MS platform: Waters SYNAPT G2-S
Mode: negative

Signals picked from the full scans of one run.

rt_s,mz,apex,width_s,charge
546,334.2111,1.4e4,6,-
546,401.1958,5.2e3,5,1
546,433.1343,2.2e3,6,-
546,455.1425,1.5e3,46,1
546,434.1388,1.4e3,7,-
547,239.0675,7.4e3,5,-
547,327.1915,3.4e3,10,-
547,481.1407,1.4e3,5,-
549,315.1975,1.4e5,6,1
549,271.2073,2.6e4,6,1
549,383.1853,7.8e3,6,1
549,463.1287,2.4e3,5,-
549,461.1283,1.5e3,5,-
549,399.1593,1.4e3,5,-
549,506.1270,1.3e3,5,-
550,443.3509,1.0e4,5,-
550,337.1814,4.5e3,11,-
550,415.1229,4.0e3,5,-
550,416.1264,2.3e3,5,-
550,465.1230,1.4e3,5,-
551,247.0977,1.7e3,5,-
551,395.2598,1.5e3,21,-
552,295.2284,5.1e3,5,1
552,563.3050,2.4e3,8,1
553,233.1549,5.6e3,5,1
553,421.2276,2.1e3,44,-
553,433.3338,2.0e3,11,-
553,687.3790,1.4e3,14,-
553,361.2394,1.3e3,7,-
554,269.2128,2.0e3,15,-
554,765.3360,1.3e3,8,-
555,665.4093,1.3e4,21,1
555,666.4123,5.7e3,22,-
555,464.2792,1.5e3,4,-
556,221.1547,5.6e3,5,-
556,679.3882,1.4e3,27,1
557,447.2771,1.8e3,19,-
557,449.2917,1.7e3,4,-
557,291.1613,1.4e3,10,-
559,293.2124,1.9e3,16,-
